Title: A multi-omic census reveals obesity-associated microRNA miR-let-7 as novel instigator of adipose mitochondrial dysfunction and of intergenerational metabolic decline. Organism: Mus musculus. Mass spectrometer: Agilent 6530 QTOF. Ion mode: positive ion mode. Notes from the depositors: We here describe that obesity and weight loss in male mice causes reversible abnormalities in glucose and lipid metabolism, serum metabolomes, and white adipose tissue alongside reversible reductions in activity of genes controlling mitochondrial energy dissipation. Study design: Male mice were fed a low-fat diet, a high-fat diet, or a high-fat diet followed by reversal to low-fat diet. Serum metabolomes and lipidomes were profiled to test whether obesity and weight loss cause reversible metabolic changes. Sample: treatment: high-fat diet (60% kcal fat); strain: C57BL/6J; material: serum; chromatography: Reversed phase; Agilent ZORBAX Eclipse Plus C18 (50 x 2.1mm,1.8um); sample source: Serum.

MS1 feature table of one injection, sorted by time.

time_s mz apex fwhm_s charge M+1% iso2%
100 230.158 8.8e2 13 - - -
100 197.995 7.7e2 6 - - -
101 226.045 3.1e3 4 - - -
101 192.123 1.8e3 2 - - -
101 224.129 1.1e3 5 - - -
101 109.073 8.9e2 5 - - -
101 117.056 8.7e2 11 - - -
101 142.956 7.8e2 2 - - -
101 107.050 3.1e3 3 1 16 -
101 233.113 2.6e3 3 - - -
101 271.977 1.5e3 4 - - -
101 582.171 1.5e3 2 - - -
101 266.032 1.4e3 4 - - -
101 146.077 7.8e2 3 - - -
101 195.993 7.6e2 10 - - -
101 162.075 7.1e2 1 - - -
101 278.125 3.6e3 3 1 20 -
101 77.039 2.8e3 2 - - -
101 453.052 2.5e3 2 1 29 40
101 132.079 2.5e3 4 - - -
101 95.050 2.5e3 3 - - -
101 282.006 1.9e3 3 - - -
101 568.188 1.6e3 2 - - -
101 417.073 1.2e3 3 - - -
101 401.102 1.0e3 2 - - -
101 749.260 8.8e2 2 1 74 -
101 257.075 6.9e2 2 - - -
102 147.071 4.2e3 2 - - -
102 220.037 2.5e3 2 - - -
102 147.108 1.5e3 3 - - -
102 120.057 1.4e3 3 - - -
102 598.145 1.4e3 2 1 34 -
102 163.062 1.1e3 5 - - -
102 169.057 7.7e2 2 - - -
102 112.050 1.9e3 3 - - -
102 258.109 1.9e3 3 - - -
102 227.061 9.6e2 5 - - -
102 227.127 7.2e2 6 - - -
102 205.061 1.3e3 3 - - -
102 185.086 1.0e3 1 - - -
102 366.110 8.8e2 4 - - -
103 81.522 2.1e3 6 - - -
103 151.034 8.1e2 3 - - -
103 142.959 7.6e2 3 - - -
103 97.969 1.6e3 15 - - -
103 113.032 1.3e3 5 - - -
103 280.996 9.2e2 4 - - -
103 84.959 8.4e2 6 - - -
103 924.013 1.6e3 15 - - -
103 205.124 7.3e2 2 - - -
103 109.076 7.2e2 5 - - -
104 353.136 1.9e3 3 - - -
104 178.122 1.2e3 6 - - -
104 365.173 8.9e2 3 - - -
104 120.065 6.9e2 8 - - -
104 121.139 3.5e3 13 - - -
104 130.527 1.2e3 5 - - -
104 119.086 1.0e3 3 - - -
104 195.993 9.7e2 4 - - -
104 146.073 1.0e3 5 - - -
104 107.089 7.0e2 4 - - -
105 327.081 1.3e3 3 - - -
105 116.976 9.7e2 8 - - -
105 154.972 8.9e2 6 - - -
105 185.041 8.3e2 2 - - -
105 198.095 8.1e2 5 - - -
105 158.963 2.1e3 15 - - -
105 305.097 1.3e3 3 - - -
105 206.105 9.7e2 2 - - -
105 208.063 9.5e2 2 - - -
105 202.030 8.9e2 4 - - -
105 223.989 8.0e2 5 - - -
105 133.925 7.0e2 5 - - -
105 85.029 6.9e2 5 - - -
105 194.117 2.7e3 3 - - -
105 130.008 2.3e3 13 - - -
105 228.084 2.2e3 3 - - -
105 167.012 1.2e3 9 - - -
105 205.128 7.8e2 5 - - -
105 42.034 7.3e2 4 - - -
106 131.930 1.7e3 12 - - -
106 61.008 1.4e3 5 - - -
106 316.113 1.2e3 2 - - -
106 110.011 1.1e3 5 - - -
106 81.938 8.8e2 6 - - -
106 307.589 7.4e2 3 - - -
106 125.987 3.9e3 10 - - -
106 89.508 2.6e3 7 - - -
106 221.092 2.1e3 2 - - -
106 371.607 1.4e3 3 2 44 -
106 126.019 1.4e3 3 - - -
106 174.958 1.1e3 5 - - -
106 124.085 8.6e2 5 - - -
106 84.961 7.4e2 2 - - -
106 102.013 2.4e3 14 - - -
106 167.016 1.0e3 2 - - -
107 348.071 1.0e3 11 - - -
107 230.151 6.8e2 2 - - -
107 198.083 1.1e3 2 - - -
107 158.077 1.0e3 1 - - -
107 61.040 7.8e2 3 - - -
107 137.045 7.6e2 3 - - -
107 169.043 7.2e2 3 - - -
108 263.073 8.1e2 5 - - -
108 159.024 8.0e2 4 - - -
108 176.071 1.9e3 2 - - -
108 219.025 8.4e2 4 - - -
108 427.162 1.3e3 3 - - -
108 265.088 9.3e2 2 - - -
108 405.179 8.8e2 3 - - -
108 272.101 7.9e2 2 - - -
109 154.083 4.1e3 3 - - -
109 288.076 3.0e3 3 - - -
109 304.048 2.9e3 2 - - -
109 174.124 2.8e3 3 - - -
109 73.029 2.3e3 4 - - -
109 435.142 2.1e3 2 - - -
109 414.094 1.8e3 2 - - -
109 326.030 1.7e3 3 - - -
109 408.004 1.1e3 4 - - -
109 87.175 1.0e3 3 - - -
109 142.947 9.1e2 3 - - -
109 536.274 8.6e2 2 - - -
109 419.168 1.2e3 3 - - -
109 69.070 1.2e3 4 - - -
109 296.994 1.1e3 4 - - -
109 115.075 1.0e3 3 - - -
109 156.042 9.9e2 3 - - -
109 479.109 7.4e2 1 - - -
109 171.062 6.9e2 2 - - -
109 119.034 2.7e3 3 - - -
109 353.018 2.4e3 5 - - -
109 289.974 2.1e3 3 - - -
109 259.030 2.0e3 4 - - -
109 55.019 1.6e3 3 - - -
109 215.983 9.5e2 5 - - -
109 212.985 9.3e2 4 - - -
109 302.048 8.7e2 3 - - -
109 243.985 7.7e2 2 - - -
110 141.016 3.9e3 4 - - -
110 255.002 3.3e3 5 - - -
110 393.034 1.8e3 4 - - -
110 303.008 1.6e3 2 - - -
110 182.029 1.5e3 5 - - -
110 211.985 1.2e3 3 - - -
110 444.054 9.0e2 2 - - -
110 135.106 8.5e2 2 - - -
110 305.049 8.5e2 3 - - -
110 428.083 7.5e2 4 - - -
110 255.005 3.5e3 3 - - -
110 441.082 1.9e3 5 - - -
110 178.973 1.3e3 4 - - -
110 331.000 8.2e2 3 - - -
110 172.957 2.8e3 15 - - -
110 90.504 1.2e3 7 - - -
111 337.045 1.3e3 6 - - -
111 312.963 8.7e2 5 - - -
111 156.980 1.7e3 7 - - -
111 230.024 2.5e3 4 - - -
111 188.998 2.3e3 3 - - -
111 323.057 8.3e2 2 - - -
111 99.508 8.1e2 5 - - -
111 123.054 7.5e2 5 - - -
112 198.006 2.1e3 7 - - -
112 262.128 1.0e3 3 - - -
112 179.990 8.2e2 3 - - -
112 245.161 3.4e3 3 1 17 -
112 248.146 9.7e2 2 - - -
112 292.118 9.3e2 2 - - -
112 158.003 3.7e3 4 - - -
112 316.136 3.7e3 4 - - -
112 129.065 3.5e3 3 - - -
112 90.055 3.3e3 3 - - -
112 348.142 1.6e3 2 - - -
112 262.037 1.3e3 2 - - -
112 110.011 8.2e2 8 - - -
112 288.200 7.9e2 3 - - -
113 361.137 3.4e3 4 1 19 -
113 101.075 8.9e2 3 - - -
113 86.060 8.1e2 2 - - -
113 122.965 8.1e2 7 - - -
113 176.032 1.5e3 5 - - -
113 178.123 1.2e3 13 - - -
113 266.069 7.3e2 3 - - -
114 119.037 1.7e3 3 - - -
114 275.997 9.1e2 4 - - -
114 261.027 1.8e3 3 - - -
114 69.034 1.1e3 4 - - -
114 72.937 9.4e2 11 - - -
114 85.028 8.5e2 6 - - -
114 201.001 7.7e2 1 - - -
114 351.089 3.7e3 3 - - -
114 113.964 2.2e3 10 - - -
114 224.128 1.2e3 9 - - -
114 427.104 9.7e2 2 - - -
114 309.077 8.4e2 5 - - -
114 339.041 8.2e2 4 - - -
114 198.092 7.8e2 3 - - -
114 413.123 7.4e2 3 - - -
115 247.048 3.8e3 3 - - -
115 241.026 3.6e3 4 - - -
115 105.054 3.5e3 3 - - -
115 262.018 2.5e3 2 - - -
115 359.087 1.2e3 3 - - -
115 285.004 1.1e3 2 - - -
115 142.958 1.0e3 5 - - -
115 263.074 9.4e2 2 - - -
115 139.965 9.3e2 3 - - -
115 263.025 9.2e2 5 - - -
115 117.054 8.2e2 8 - - -
115 175.120 7.4e2 3 - - -
115 145.049 4.0e3 4 - - -
115 121.139 3.3e3 11 - - -
115 189.012 2.1e3 3 - - -
115 275.049 2.0e3 2 - - -
115 43.019 1.6e3 3 - - -
115 130.048 1.2e3 10 - - -
115 186.073 1.0e3 4 - - -
115 366.067 7.3e2 2 - - -
115 175.018 2.5e3 5 - - -
115 97.973 1.3e3 3 - - -
115 184.026 1.2e3 4 - - -
115 144.063 9.9e2 5 - - -
115 164.991 8.5e2 2 - - -
115 133.009 7.3e2 2 - - -
115 129.061 7.3e2 3 - - -
115 146.068 6.9e2 2 - - -
115 135.004 6.9e2 6 - - -
116 61.008 2.9e3 4 - - -
116 204.981 9.5e2 4 - - -
116 200.091 1.4e3 2 - - -
116 307.082 1.1e3 4 - - -
116 225.003 9.2e2 4 - - -
116 455.090 9.0e2 3 - - -
116 419.311 7.5e2 10 - - -
117 219.026 9.4e2 4 - - -
117 116.073 7.4e2 2 - - -
118 176.067 3.9e3 5 - - -
118 361.138 6.8e2 4 - - -
118 418.249 1.9e3 3 - - -
118 432.238 1.6e3 3 - - -
118 549.343 1.4e3 3 - - -
118 448.209 2.5e3 3 - - -
118 216.053 1.7e3 4 - - -
118 301.144 1.5e3 3 - - -
118 353.096 1.4e3 3 - - -
118 440.233 1.4e3 3 - - -
118 363.119 1.1e3 2 - - -
118 470.192 9.6e2 3 - - -
118 221.999 7.9e2 3 - - -
119 87.200 7.0e2 4 - - -
119 130.527 7.0e2 7 - - -
119 87.175 1.0e3 3 - - -
119 333.158 8.9e2 3 - - -
119 136.055 2.4e3 3 - - -
119 413.107 6.9e2 2 - - -
120 193.097 1.5e3 4 - - -
120 504.261 1.4e3 3 1 39 -
120 349.109 1.2e3 3 - - -
120 252.635 7.7e2 1 - - -
120 290.081 7.5e2 2 - - -
120 251.064 2.3e3 3 - - -
120 232.027 2.0e3 2 - - -
120 142.954 8.5e2 2 - - -
120 154.970 8.5e2 2 - - -
120 265.021 7.0e2 14 - - -
120 113.034 2.2e3 3 - - -
120 223.991 8.9e2 8 - - -
121 167.014 1.1e3 8 - - -
121 151.035 9.1e2 7 - - -
121 117.056 8.9e2 6 - - -
121 196.056 7.3e2 3 - - -
121 314.131 1.5e3 2 - - -
121 117.054 1.1e3 4 - - -
121 99.044 8.4e2 8 - - -
121 156.065 7.6e2 3 - - -
122 428.080 3.5e3 4 - - -
122 110.010 1.1e3 5 - - -
122 224.131 7.6e2 5 - - -
122 139.963 7.6e2 3 - - -
122 147.076 1.6e3 11 - - -
122 174.125 7.5e2 4 - - -
122 924.011 1.5e3 7 - - -
122 241.156 1.1e3 7 - - -
123 223.071 1.8e3 3 - - -
123 234.133 1.7e3 4 - - -
123 154.974 8.2e2 3 - - -
123 174.122 1.0e3 2 - - -
123 130.525 9.4e2 17 - - -
123 207.986 7.8e2 4 - - -
123 135.002 7.5e2 6 - - -
123 136.052 2.8e3 3 - - -
123 223.068 2.0e3 3 - - -
123 196.099 1.0e3 3 - - -
123 410.164 6.8e2 2 - - -
124 158.962 2.3e3 7 - - -
124 223.988 9.5e2 2 - - -
124 263.073 7.3e2 6 - - -
124 186.074 1.7e3 5 - - -
124 184.053 9.8e2 4 - - -
125 144.061 9.4e2 6 - - -
125 442.097 8.5e2 4 - - -
125 197.997 7.9e2 2 - - -
125 123.053 6.9e2 5 - - -
125 101.023 6.7e2 6 - - -
125 200.000 1.6e3 4 - - -
125 198.096 7.9e2 5 - - -
125 225.005 7.7e2 3 - - -
125 274.125 2.2e3 3 - - -
125 87.045 1.9e3 4 - - -
125 185.040 1.3e3 4 - - -
125 149.019 1.2e3 4 - - -
125 233.058 1.1e3 2 - - -
125 241.151 9.1e2 2 - - -
125 253.144 8.2e2 3 - - -
126 329.011 1.5e3 2 - - -
126 335.028 1.4e3 2 - - -
126 113.964 1.2e3 8 - - -
126 85.029 1.0e3 5 - - -
126 419.314 8.4e2 14 - - -
126 247.048 7.8e2 3 - - -
126 157.022 7.3e2 2 - - -
126 241.026 1.2e3 3 - - -
126 322.054 1.4e3 2 - - -
127 289.069 1.5e3 4 - - -
127 306.081 4.1e3 3 - - -
127 191.021 1.7e3 4 - - -
127 110.012 1.1e3 4 - - -
127 311.051 7.7e2 6 - - -
127 136.044 4.2e3 3 - - -
127 167.015 1.1e3 2 - - -
127 116.070 8.8e2 11 - - -
127 198.001 6.9e2 3 - - -
128 124.089 8.0e2 7 - - -
128 183.985 7.7e2 4 - - -
128 186.077 8.9e2 2 - - -
128 243.095 3.3e3 3 - - -
128 154.970 1.0e3 9 - - -
128 574.161 9.7e2 3 - - -
128 197.996 7.9e2 3 - - -
128 511.172 7.0e2 3 - - -
129 443.128 3.6e3 3 1 24 -
129 184.982 7.2e2 2 - - -
129 537.170 2.2e3 3 - - -
129 575.127 1.7e3 2 - - -
129 122.963 1.0e3 5 - - -
129 151.037 9.2e2 3 - - -
129 369.012 7.8e2 3 - - -
129 367.147 6.9e2 3 - - -
129 382.147 6.8e2 3 - - -
129 408.149 3.4e3 4 1 23 -
129 159.023 1.9e3 5 - - -
130 167.012 1.3e3 8 - - -
130 404.126 2.0e3 5 - - -
130 144.061 1.3e3 2 - - -
130 277.145 1.0e3 3 - - -
130 156.044 8.3e2 4 - - -
130 374.165 7.7e2 2 - - -
130 159.966 7.0e2 6 - - -
130 293.074 7.0e2 4 - - -
131 132.194 1.5e3 7 - - -
131 178.124 1.0e3 5 - - -
131 109.075 9.1e2 12 - - -
131 234.134 2.8e3 4 - - -
131 146.070 9.1e2 3 - - -
131 128.071 6.9e2 6 - - -
132 110.009 1.1e3 5 - - -
132 174.957 9.9e2 7 - - -
132 441.297 7.2e2 10 - - -
132 164.075 3.2e3 3 - - -
132 182.083 1.2e3 6 - - -
132 130.046 1.3e3 16 - - -
133 326.086 1.7e3 3 - - -
133 185.038 1.0e3 6 - - -
133 130.966 8.1e2 18 - - -
133 84.962 7.7e2 3 - - -
133 121.139 3.7e3 8 - - -
133 136.050 2.8e3 6 - - -
134 194.117 9.7e2 12 - - -
134 216.045 1.3e3 3 - - -
134 110.013 9.1e2 2 - - -
134 151.035 1.3e3 10 - - -
134 188.049 1.2e3 3 - - -
134 186.077 1.0e3 15 - - -
134 225.000 9.8e2 4 - - -
134 199.999 9.0e2 3 - - -
134 241.026 7.5e2 4 - - -
134 180.988 7.1e2 3 - - -
134 102.126 7.0e2 4 - - -
135 149.019 2.1e3 3 - - -
135 233.057 1.1e3 3 - - -
135 168.064 8.8e2 4 - - -
135 99.044 8.7e2 5 - - -
135 146.073 8.6e2 12 - - -
135 60.046 7.4e2 6 - - -
135 182.085 8.5e2 5 - - -
135 69.034 7.1e2 4 - - -
135 181.987 7.7e2 8 - - -
135 198.101 7.5e2 5 - - -
136 142.960 9.7e2 12 - - -
